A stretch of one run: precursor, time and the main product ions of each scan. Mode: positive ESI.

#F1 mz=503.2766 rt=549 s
117.0968;15 / 183.1789;11 / 220.9605;8 / 263.2778;8 / 296.7159;8 / 309.2896;10 / 401.3510;12 / 410.1062;9 / 443.1302;13 / 500.3620;8 / 501.2894;7 / 501.3438;20 / 501.4052;13 / 503.2815;100

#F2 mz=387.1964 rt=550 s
133.0654;9 / 224.7384;10 / 338.3447;9 / 339.3292;8 / 339.3510;7 / 340.0860;10 / 340.3576;11 / 341.1870;9 / 343.1978;6 / 368.3139;6 / 368.3831;4 / 379.1004;5 / 385.1997;6 / 385.2577;21 / 387.1984;100

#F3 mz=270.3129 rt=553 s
85.1012;5 / 91.0468;7 / 111.0572;10 / 169.1059;6 / 213.1202;6 / 214.2130;8 / 227.0577;6 / 270.3126;100

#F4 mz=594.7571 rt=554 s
82.0337;10 / 87.0432;14 / 89.0618;11 / 101.0972;12 / 115.0722;15 / 117.0903;100 / 175.1112;11 / 175.1319;45 / 176.1308;14 / 186.1226;34 / 204.1535;10 / 215.1314;15 / 225.0501;11 / 227.1994;20 / 233.1450;9 / 233.1741;35 / 244.1651;19 / 255.2315;14 / 257.1121;10 / 264.2632;18 / 273.1935;13 / 283.2618;12 / 291.2042;11 / 291.2281;11 / 302.2033;15 / 310.3099;43 / 311.2864;18 / 317.8849;10 / 327.3281;9 / 360.2472;9 / 407.3170;9 / 576.5841;12 / 577.5256;12 / 581.4065;12 / 591.5966;9 / 592.4924;9

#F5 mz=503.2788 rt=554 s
87.0409;9 / 117.0878;4 / 137.1329;8 / 217.2206;5 / 385.2613;4 / 399.2414;16 / 411.2726;4 / 457.2524;8 / 457.2789;8 / 483.3555;5 / 501.3787;15 / 503.2825;100

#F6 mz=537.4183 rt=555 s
87.0407;11 / 101.0663;5 / 117.0883;4 / 145.0928;6 / 198.9106;27 / 199.9098;6 / 230.2297;6 / 250.2206;6 / 253.0501;5 / 253.0738;5 / 255.2388;5 / 268.1737;5 / 279.2864;6 / 281.2440;7 / 281.2980;8 / 282.2809;22 / 299.0492;5 / 299.3053;23 / 300.3098;7 / 303.0119;6 / 304.0891;5 / 310.1104;4 / 350.1103;4 / 353.2131;4 / 355.0731;5 / 367.1212;6 / 371.0935;5 / 479.0330;4 / 480.3199;7 / 489.8117;4 / 500.2654;4 / 502.1541;6 / 517.4367;4 / 522.5037;5 / 535.3232;6 / 537.4119;100

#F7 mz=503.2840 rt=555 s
83.0822;8 / 123.1172;9 / 183.1327;8 / 197.0546;7 / 217.1642;9 / 232.1275;10 / 312.3355;6 / 335.2015;7 / 399.2280;7 / 458.2768;15 / 458.4551;11 / 478.4900;10 / 486.9651;14 / 497.0706;5 / 501.1677;9 / 501.2334;5 / 501.2875;17 / 501.3614;9 / 503.2830;100

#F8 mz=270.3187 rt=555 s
85.1003;7 / 123.1210;14 / 171.0790;5 / 206.0774;8 / 209.8879;7 / 211.1374;7 / 242.2269;4 / 254.2484;5 / 270.3149;100

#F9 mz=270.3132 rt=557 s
85.0986;9 / 211.1406;8 / 270.3150;100

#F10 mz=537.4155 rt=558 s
109.0264;4 / 109.0642;7 / 133.0944;6 / 159.1151;9 / 177.1076;5 / 182.9145;5 / 195.1203;4 / 198.9028;7 / 200.1335;5 / 237.1597;5 / 261.1742;6 / 281.2399;6 / 281.2918;14 / 282.2809;56 / 283.2577;8 / 283.2853;11 / 284.2760;6 / 288.2893;7 / 299.3058;5 / 300.3113;5 / 311.0620;7 / 330.2652;5 / 333.2583;6 / 349.1574;5 / 355.0656;7 / 363.1841;11 / 371.1497;5 / 389.1747;6 / 394.4007;5 / 410.4550;7 / 459.3476;5 / 499.2575;5 / 511.3690;5 / 518.3369;6 / 535.3151;8 / 537.4109;100

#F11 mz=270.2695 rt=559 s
93.0744;100 / 98.8936;72 / 158.0620;50 / 216.1814;75

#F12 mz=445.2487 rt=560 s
100.0747;5 / 105.0684;8 / 135.1190;4 / 162.9080;6 / 194.0943;4 / 246.0224;6 / 261.1152;4 / 340.3277;6 / 371.2253;5 / 383.3701;7 / 399.2451;9 / 430.0954;6 / 443.2971;13 / 443.3372;45 / 445.2422;100

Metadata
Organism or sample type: Homo sapiens
Acquired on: maXis impact HD
Material: stool (fecal swab)
Method: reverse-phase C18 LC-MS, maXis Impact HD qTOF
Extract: 90% ethanol-water
Title: American Gut Phase 1 - Metabolomics
